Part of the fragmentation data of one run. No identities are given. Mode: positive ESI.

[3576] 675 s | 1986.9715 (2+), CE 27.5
mz,intensity
1595.1876,5
1594.1830,6
810.5934,4
809.5878,31
808.5848,100
800.6193,3
750.5145,17
749.5114,60
626.5218,17
625.5179,70
604.5380,3
603.5363,15

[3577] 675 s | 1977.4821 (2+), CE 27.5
mz,intensity
1595.1764,9
1594.1777,6
1573.1942,7
1572.2097,6
810.5933,10
809.5876,49
808.5843,100
800.6185,6
787.6047,20
786.6027,43
751.5160,5
750.5142,25
749.5115,60
626.5213,25
625.5179,62
604.5364,4
603.5368,15
502.3296,4

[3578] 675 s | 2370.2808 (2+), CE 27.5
mz,intensity
1596.1976,6
1595.1978,11
1594.1708,11
1573.2030,6
1572.1891,6
810.5916,9
809.5888,42
808.5851,100
800.6205,7
788.6165,3
787.6047,13
786.6020,39
751.5205,3
750.5146,17
749.5116,48
626.5234,16
625.5181,44
603.5354,7

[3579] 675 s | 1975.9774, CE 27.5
mz,intensity
809.5919,6
808.5848,33
786.6027,8
750.5162,5
749.5090,30
626.5182,8
625.5193,38
603.5361,10
198.0892,8
184.0739,100
146.9823,15

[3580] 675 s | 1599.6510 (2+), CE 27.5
mz,intensity
1599.6448,27
1206.8635,26
1206.3593,38
813.6197,73
812.6149,100
811.6049,28
810.6044,22
808.5764,21
788.6003,23
787.6049,64
786.6005,97
733.2383,18
626.5211,21
625.5165,28
603.5378,19
507.2902,21
506.3629,18
502.3307,37

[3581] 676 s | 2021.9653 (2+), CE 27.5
mz,intensity
1595.1516,8
1594.2024,10
810.5972,4
809.5888,32
808.5848,100
800.6210,6
750.5171,15
749.5125,56
626.5218,13
625.5186,63
603.5367,14

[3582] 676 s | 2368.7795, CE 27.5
mz,intensity
1808.9342,4
1390.0308,5
933.9393,4
809.5877,14
808.5814,36
786.6038,11
750.5201,11
749.5082,30
691.2625,4
626.5265,17
625.5175,44
603.5394,13
558.4498,3
198.0895,8
185.0770,7
184.0739,100

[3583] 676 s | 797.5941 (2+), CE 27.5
mz,intensity
1376.5161,5
753.5597,4
665.8185,3
628.5395,5
610.6829,4
502.3323,6
375.7449,3
341.3058,3
331.6649,3
292.2715,4
185.0767,11
184.0740,100

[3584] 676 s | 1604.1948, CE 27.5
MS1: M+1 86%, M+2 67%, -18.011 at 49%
mz,intensity
625.5161,6
184.0739,100

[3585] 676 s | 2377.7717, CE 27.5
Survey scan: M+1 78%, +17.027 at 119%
mz,intensity
1198.8622,14
809.5883,22
808.5872,30
749.5123,16
626.5239,23
625.5181,62
623.0785,10
603.5366,19
564.6956,11
506.3613,13
502.3337,28
490.5887,9
271.1093,9
198.0899,18
184.0741,100
170.4088,7

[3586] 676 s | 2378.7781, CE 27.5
mz,intensity
1506.8586,11
824.5516,13
809.5878,23
808.5850,48
786.6074,9
760.6644,10
750.5177,13
749.5095,52
724.7632,10
626.5227,20
625.5202,53
604.5485,10
603.5396,23
506.3626,13
502.3304,23
379.0249,9
198.0892,22
184.0739,100

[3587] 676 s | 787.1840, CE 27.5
mz,intensity
184.0740,100
86.0966,4

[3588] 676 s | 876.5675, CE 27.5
mz,intensity
824.6288,5
808.5889,25
756.1553,5
749.5173,31
625.5184,95
603.5357,30
425.0646,5
334.0863,5
298.7948,5
264.8888,4
184.0741,9
146.9823,100
144.1517,4
91.9543,9
91.9484,9
86.0968,36
71.9472,4
69.0703,4

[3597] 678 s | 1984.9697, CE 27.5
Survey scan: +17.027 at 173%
mz,intensity
1198.8822,20
1152.7693,13
1119.8308,12
902.4274,13
749.5072,19
626.5231,22
625.5237,21
506.3642,21
502.3316,32
469.5541,11
357.0526,11
317.2575,9
240.2000,8
198.0898,21
184.0737,100
176.4059,8
146.9819,13
142.9802,7

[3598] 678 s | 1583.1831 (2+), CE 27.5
mz,intensity
1594.1868,6
1583.1794,6
1572.2017,7
1190.3702,4
809.5868,24
808.7375,5
808.5845,100
800.6217,4
787.6014,11
786.6021,41
750.5162,15
749.5123,63
626.5208,16
625.5179,73
604.5413,6
603.5361,21
506.3633,6
502.3291,21

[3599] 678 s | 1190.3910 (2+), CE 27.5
mz,intensity
1407.0879,4
1378.0555,4
1135.2771,4
809.5943,8
808.5809,23
786.5977,9
750.5165,8
749.5113,23
666.1652,4
626.5220,8
625.5170,24
603.5386,5
474.9137,4
184.0739,100

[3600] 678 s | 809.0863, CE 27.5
mz,intensity
749.5077,9
626.5156,5
625.5186,42
603.5366,16
465.2402,4
184.0737,5
146.9822,100
95.0862,4
91.9520,13
86.0967,34
81.0704,3

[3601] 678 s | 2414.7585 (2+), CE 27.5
mz,intensity
3953.1804,8
1952.0626,7
1870.0540,7
1594.1710,10
1304.4028,7
810.6029,9
809.5890,40
808.5852,100
750.6390,6
750.5157,18
749.5102,51
626.5280,18
625.5195,62
603.5391,12

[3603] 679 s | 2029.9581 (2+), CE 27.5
mz,intensity
1297.5234,9
1234.8512,8
898.4794,8
809.5912,31
808.5861,100
750.5166,18
749.5126,58
708.4941,8
626.5217,14
625.5212,55
603.5449,8
571.7644,7
566.0215,6
535.1393,8
526.4459,7
425.9642,6
420.9949,6

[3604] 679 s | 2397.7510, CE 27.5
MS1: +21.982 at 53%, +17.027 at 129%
mz,intensity
1907.9907,13
1804.1274,12
1434.6028,12
830.7382,11
825.4934,13
810.5982,21
809.7739,11
809.5921,53
808.5862,78
750.5177,37
749.5127,64
649.5269,15
627.5308,13
626.5208,62
625.5182,100
603.5385,33
198.0894,18
184.0737,69

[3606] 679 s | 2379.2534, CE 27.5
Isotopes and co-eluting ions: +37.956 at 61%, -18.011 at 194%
mz,intensity
2300.1731,22
2035.2646,20
1498.2542,17
1442.2667,19
867.2877,16
810.5989,21
809.5969,21
808.5894,59
750.5049,19
749.5135,57
626.5287,18
625.5184,96
603.5388,38
511.2011,14
198.0892,14
184.0737,100

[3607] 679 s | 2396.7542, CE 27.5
mz,intensity
1469.8193,9
810.5963,16
809.5898,46
808.5839,88
750.5165,23
749.5085,84
651.5275,19
650.5219,15
649.5167,9
627.5286,26
626.5207,52
625.5197,100
604.5423,11
603.5356,26
252.0787,6
228.7749,7
198.0895,12
184.0735,49

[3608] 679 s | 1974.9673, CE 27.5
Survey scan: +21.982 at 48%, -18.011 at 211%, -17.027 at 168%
mz,intensity
1115.8347,15
1108.8766,14
1099.7328,12
809.5917,22
808.5882,47
750.5240,13
749.5113,45
723.5029,11
671.9584,12
626.5262,36
625.5161,100
603.5396,29
595.0663,11
450.8268,10
368.0906,10
184.0731,70
149.8229,8
146.9822,42

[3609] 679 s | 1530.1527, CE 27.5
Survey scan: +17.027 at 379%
mz,intensity
699.3198,7
561.2861,6
509.8465,5
475.5788,6
215.9881,6
190.5887,5
184.0739,100
156.0073,5
139.9917,6

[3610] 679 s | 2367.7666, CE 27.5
mz,intensity
809.5908,35
808.5886,54
750.5261,24
749.5126,49
626.5168,32
625.5174,95
591.1355,14
485.6280,15
209.7964,10
184.3117,11
184.0741,100

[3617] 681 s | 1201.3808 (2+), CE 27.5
mz,intensity
809.5871,25
808.5848,75
750.5153,21
749.5117,66
626.5222,31
625.5187,100
604.5406,7
603.5374,24
465.2386,5

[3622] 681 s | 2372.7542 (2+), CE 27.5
mz,intensity
3542.1819,8
1595.1740,8
895.2297,7
810.5980,10
809.5879,46
808.5842,100
787.6058,8
786.6135,18
751.5239,8
750.5167,18
749.5123,62
627.5234,8
626.5239,30
625.5176,60
604.5442,6
603.5414,11
520.8555,6
440.6591,6

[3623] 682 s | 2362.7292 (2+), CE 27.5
mz,intensity
4090.1538,15
2896.8562,14
2290.1379,12
1717.9926,11
926.2802,11
809.5876,48
808.5852,100
787.6078,11
786.6061,27
750.5167,22
749.5143,62
626.5251,16
625.5209,64
611.8180,10
543.5685,10
512.5060,9
348.9617,8

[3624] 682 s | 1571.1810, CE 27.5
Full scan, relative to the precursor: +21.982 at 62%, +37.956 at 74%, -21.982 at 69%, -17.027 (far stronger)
mz,intensity
1489.8109,4
786.5949,5
773.8292,3
625.5184,4
198.0891,4
185.0782,3
184.0738,100
146.9819,5
124.9996,4

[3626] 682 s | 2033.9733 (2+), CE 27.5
mz,intensity
1040.7046,10
832.5852,13
810.5935,10
809.5887,34
808.5861,100
773.5150,12
750.5153,15
749.5145,47
735.0677,10
649.5203,17
626.5197,32
625.5161,58
604.5421,8
603.5356,9

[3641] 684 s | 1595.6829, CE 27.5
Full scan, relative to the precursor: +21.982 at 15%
mz,intensity
810.5966,3
809.5890,43
808.5853,43
751.5262,3
750.5145,45
749.5114,55
627.5233,5
626.5220,79
625.5186,100
604.5398,21
603.5364,29
465.2397,6
198.0896,10
184.0739,20
146.9822,87

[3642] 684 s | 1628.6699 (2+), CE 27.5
mz,intensity
2369.6589,7
1698.7056,5
1162.5145,6
1133.9707,5
809.5859,29
808.5862,100
750.5195,17
749.5104,52
626.5243,21
625.5194,78
603.5386,18
547.3256,4
504.3406,4
435.6424,4
284.6728,4
223.2947,3

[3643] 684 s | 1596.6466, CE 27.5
mz,intensity
810.5934,11
809.5883,19
808.5853,16
751.5173,9
750.5132,21
749.5116,18
627.5267,16
626.5219,40
625.5188,41
605.5467,4
604.5395,13
603.5375,11
198.0892,5
184.0739,100
146.9822,44

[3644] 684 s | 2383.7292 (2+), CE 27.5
mz,intensity
4609.1504,8
3100.2041,8
812.5220,8
810.5973,19
809.5832,46
808.5847,100
776.3720,6
751.5211,10
750.5159,16
749.5116,59
626.5224,28
625.5184,61
603.5362,18
548.8738,5
466.0649,5

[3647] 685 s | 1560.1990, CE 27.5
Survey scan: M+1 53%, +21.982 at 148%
mz,intensity
799.0732,14
625.5225,12
585.0895,10
507.2246,14
465.7297,10
263.0566,9
202.2543,8
184.0741,100
172.6625,6
161.1547,7
154.1462,6
126.7569,6
123.3518,5

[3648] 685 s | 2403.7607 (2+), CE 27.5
mz,intensity
809.5885,56
808.5895,100
787.5939,26
761.8602,27
749.5112,48
731.0114,23
702.7871,27
692.3941,27
625.5228,60
577.7156,31
485.2534,22

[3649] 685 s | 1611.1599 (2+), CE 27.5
mz,intensity
809.5817,36
808.5857,58
751.5203,30
750.5236,39
749.5137,83
626.5259,42
625.5187,100

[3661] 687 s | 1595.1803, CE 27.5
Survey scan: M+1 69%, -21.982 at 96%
mz,intensity
809.5878,33
808.5860,45
750.5153,30
749.5118,50
626.5217,54
625.5189,100
604.5399,16
603.5370,25
465.2402,3
198.0897,6
184.0734,5
146.9822,70

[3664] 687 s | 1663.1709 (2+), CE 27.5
mz,intensity
2106.5613,6
1227.9280,6
809.5874,63
808.5860,100
750.5156,35
749.5145,55
709.6693,4
626.5236,32
625.5189,75
603.5398,11
510.0973,5
353.0084,4
340.0387,4
307.0738,4
274.2803,4
270.8652,4
254.2977,3

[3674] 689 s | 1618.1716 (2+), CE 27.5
mz,intensity
946.9893,9
907.0979,9
855.2785,8
832.5820,43
809.5901,17
808.5854,100
773.5065,34
750.5237,10
749.5112,80
649.5185,54
626.5207,15
625.5182,91
603.5411,19
579.8920,8
477.0910,7

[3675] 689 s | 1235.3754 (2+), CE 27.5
mz,intensity
1468.9147,7
1302.9783,6
887.6006,6
809.5894,30
808.5852,100
750.5189,19
749.5102,64
720.8533,6
626.5236,23
625.5172,85
603.5363,16
409.8549,5
383.1878,6
370.3650,5
198.0885,5

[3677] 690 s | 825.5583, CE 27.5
mz,intensity
185.0775,14
184.0739,100
162.9561,12
91.9516,3
86.0966,8

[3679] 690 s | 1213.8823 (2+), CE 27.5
mz,intensity
1895.3351,17
1006.7230,15
899.6686,19
833.5851,18
832.5920,31
809.5863,24
808.5775,100
774.5222,16
773.5150,24
750.5102,20
749.5131,54
732.4055,14
650.5263,25
649.5119,64
626.5242,41
625.5181,99
603.5381,34
339.6482,13

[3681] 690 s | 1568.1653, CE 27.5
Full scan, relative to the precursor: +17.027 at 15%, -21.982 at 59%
mz,intensity
1105.5784,41
920.8611,37
808.5880,66
749.5145,88
626.5153,36
625.5184,94
599.4984,47
264.9870,25
236.0802,24
184.0730,97
154.4360,18
153.1444,19
146.9816,100
140.3441,18

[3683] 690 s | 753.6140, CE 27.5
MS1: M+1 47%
mz,intensity
184.0741,100
91.9555,3
91.9502,9
86.0967,4
71.0858,3

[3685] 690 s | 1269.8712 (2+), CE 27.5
mz,intensity
959.1757,14
809.5862,35
808.5822,100
750.5219,28
749.5101,65
626.5251,24
625.5183,88
603.5344,17
470.7888,10
458.2456,10
449.9369,10
413.6792,12
354.8465,9
285.8205,9
265.4237,10
203.5166,9
191.7631,8
178.2245,7

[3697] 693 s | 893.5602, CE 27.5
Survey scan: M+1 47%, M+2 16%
mz,intensity
808.5841,42
749.5139,47
730.1387,9
710.5739,40
625.5209,100
619.8295,9
603.5330,27
514.1597,10
146.9822,100
91.9525,36
86.0967,55

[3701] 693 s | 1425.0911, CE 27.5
mz,intensity
996.3547,21
749.5035,56
625.5282,100
531.0341,21
433.3404,25
242.8236,19
175.0152,21
146.9822,80

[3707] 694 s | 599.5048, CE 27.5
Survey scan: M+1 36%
mz,intensity
599.5059,96
471.2238,52
352.1836,51
109.1019,56
97.1021,71
95.0863,73
93.0706,76
91.9540,100
69.0704,69
67.0549,78
65.8847,43

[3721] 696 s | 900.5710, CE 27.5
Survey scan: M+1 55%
mz,intensity
832.5777,15
773.5093,27
649.5206,100
649.4284,9
627.5347,14
561.5811,8
560.5056,7
550.0099,8
362.2787,8
341.3060,9
174.2129,7
158.0668,7
151.1927,6
146.9823,46
91.9545,15
91.9490,12
86.0967,27

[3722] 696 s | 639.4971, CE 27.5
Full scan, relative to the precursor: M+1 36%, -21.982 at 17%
mz,intensity
639.5004,100
369.1723,14
317.7937,13
91.9528,54
67.0229,13

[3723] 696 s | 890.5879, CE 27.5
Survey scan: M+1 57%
mz,intensity
812.8425,17
808.5811,26
749.5109,24
700.4758,15
625.5214,76
603.5361,23
495.9282,14
332.2296,16
184.1868,16
184.0749,26
146.9823,100
91.9517,49
86.0967,33
61.8965,14

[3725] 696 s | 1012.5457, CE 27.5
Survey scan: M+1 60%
mz,intensity
1004.9789,17
808.5822,53
777.2139,14
749.5043,42
746.8495,15
625.5159,100
603.5332,23
522.8870,15
381.7309,15
309.8433,14
216.8198,14
147.0614,17
146.9821,44
91.9506,62
86.0968,24

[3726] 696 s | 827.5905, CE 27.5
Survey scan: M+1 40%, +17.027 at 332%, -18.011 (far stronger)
mz,intensity
713.8355,10
634.8294,11
340.3729,9
293.7890,9
251.3008,8
186.0792,28
185.0781,28
184.0739,100
91.9527,33
86.0967,12

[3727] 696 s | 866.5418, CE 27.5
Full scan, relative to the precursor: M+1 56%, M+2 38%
mz,intensity
749.5029,21
625.5183,69
184.0740,60
146.9821,100
119.8730,12
91.9519,54
86.0967,54

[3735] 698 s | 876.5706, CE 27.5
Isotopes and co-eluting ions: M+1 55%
mz,intensity
808.5865,23
749.5121,33
625.5191,88
603.5374,24
465.2382,4
146.9822,100
91.9524,6
86.0967,36
81.0701,3

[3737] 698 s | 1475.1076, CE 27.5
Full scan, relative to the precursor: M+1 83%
mz,intensity
808.5816,48
749.5080,43
649.5214,9
625.5178,100
603.5388,26
510.9394,7
472.0486,8
454.3154,7
409.6912,8
343.6554,8
146.9823,100

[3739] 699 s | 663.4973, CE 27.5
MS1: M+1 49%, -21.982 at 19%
mz,intensity
663.4980,100
607.3903,10
551.3276,31
513.4999,7
495.2682,67
439.2057,16
386.3982,7
351.2307,15
264.8058,7
150.9374,6
91.9553,13
91.9492,19
67.0200,6

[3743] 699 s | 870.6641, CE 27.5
mz,intensity
811.5270,5
788.5231,5
687.5345,25
184.0740,100
146.9822,18
91.9550,4
91.9488,7
86.0965,18

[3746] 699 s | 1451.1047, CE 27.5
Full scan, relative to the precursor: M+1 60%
mz,intensity
1448.2096,36
1328.9319,36
625.5186,70
358.9658,29
245.8376,25
240.9855,26
231.1515,25
146.9821,100
138.8481,29

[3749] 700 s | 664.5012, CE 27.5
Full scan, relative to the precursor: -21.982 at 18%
mz,intensity
664.4966,100
564.4194,28
552.3354,52
496.2708,80
495.2670,41
368.1980,26
348.2436,27
313.7346,28
201.0291,27
149.0323,25
109.1186,22
91.9523,89

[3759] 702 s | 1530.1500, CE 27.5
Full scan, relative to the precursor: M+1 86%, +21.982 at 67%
mz,intensity
185.0774,6
184.0739,100
125.0003,3

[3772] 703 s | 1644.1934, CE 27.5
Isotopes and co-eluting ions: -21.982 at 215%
mz,intensity
1637.2562,29
1021.2454,22
1004.0031,23
834.5964,52
808.5872,29
799.5327,37
775.5373,32
735.2053,29
675.5283,94
659.8643,28
652.5317,25
651.5359,78
649.5220,49
625.5238,58
550.5344,22
234.2610,20
184.0742,26
146.9821,100

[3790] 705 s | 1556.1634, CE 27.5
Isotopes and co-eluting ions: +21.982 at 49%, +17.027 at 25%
mz,intensity
812.6153,5
184.0739,100
125.0000,3

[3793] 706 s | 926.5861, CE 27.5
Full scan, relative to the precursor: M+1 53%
mz,intensity
858.5989,14
799.5259,37
675.5347,100
653.5474,12
604.1537,5
581.0026,4
380.7673,4
213.8669,5
146.9822,45
142.9662,4
91.9501,16
86.0967,27
75.0588,4

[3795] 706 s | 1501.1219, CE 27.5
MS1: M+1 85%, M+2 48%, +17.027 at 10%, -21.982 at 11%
mz,intensity
1482.4254,14
1427.1622,12
1126.6255,14
1002.6771,12
834.5917,36
775.5201,40
652.5222,16
651.5364,100
629.5494,26
468.0298,10
253.5108,14
146.9824,67
110.4002,11

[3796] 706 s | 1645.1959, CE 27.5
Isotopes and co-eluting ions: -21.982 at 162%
mz,intensity
1331.7408,23
889.2556,20
860.9245,21
846.5120,20
834.5947,32
776.5383,22
775.5304,29
676.5429,39
675.5328,39
652.5385,37
651.5357,100
649.5203,24
629.5562,25
625.5242,24
580.2878,20
312.8228,16
184.0734,36
146.9822,99

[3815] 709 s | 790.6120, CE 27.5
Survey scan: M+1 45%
mz,intensity
184.0741,100
86.0967,4

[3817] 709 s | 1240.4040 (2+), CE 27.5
mz,intensity
1692.1543,4
1229.8271,4
1052.3090,4
835.6096,22
834.6011,65
806.5948,4
776.5262,17
775.5281,59
724.3848,4
675.5286,4
652.5378,32
651.5345,100
630.5644,5
629.5534,19
494.7999,3
394.3142,4

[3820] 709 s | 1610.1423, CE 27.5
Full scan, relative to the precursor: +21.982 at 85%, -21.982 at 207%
mz,intensity
834.6078,38
775.5237,48
652.5347,13
651.5339,100
629.5559,17
219.8834,5
212.2804,5
185.8365,5
184.0890,9
184.0740,67
180.5055,5
167.3118,5
146.9821,51

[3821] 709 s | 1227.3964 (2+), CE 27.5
mz,intensity
1445.8448,12
1424.9725,10
1176.6876,12
835.6042,26
834.5978,63
808.5831,26
776.5228,14
775.5272,60
749.5171,23
652.5416,34
651.5334,100
629.5533,18
626.5249,18
625.5146,38
603.5369,11
341.6669,7
335.7619,9
285.1130,7

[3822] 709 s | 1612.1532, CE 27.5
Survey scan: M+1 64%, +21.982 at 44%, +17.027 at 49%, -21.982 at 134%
mz,intensity
836.6176,9
835.6024,10
834.6009,10
776.5349,13
775.5303,15
742.4106,5
653.5443,12
652.5331,23
651.5334,26
630.5530,6
265.3605,4
253.7427,5
184.0739,100
154.3427,4
150.5193,4
146.9819,17

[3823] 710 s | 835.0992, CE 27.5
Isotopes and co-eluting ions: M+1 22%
mz,intensity
775.5267,11
652.5367,7
651.5344,65
629.5511,18
491.2532,4
184.0738,15
146.9823,100
95.0859,4
93.0702,3
91.9533,5
86.0967,34

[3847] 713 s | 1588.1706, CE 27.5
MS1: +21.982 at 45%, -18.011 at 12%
mz,intensity
603.5247,3
185.0776,4
184.0740,100

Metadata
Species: Mus musculus
Instrument: Thermo Q Exactive Orbitrap
Medium: control diet
Material: blood plasma
Treatment: dimethyl fumarate
Run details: sample source: Plasma; chromatography: Reversed phase; Thermo Acclaim C30 (150 x 2.1mm,3um)
Title: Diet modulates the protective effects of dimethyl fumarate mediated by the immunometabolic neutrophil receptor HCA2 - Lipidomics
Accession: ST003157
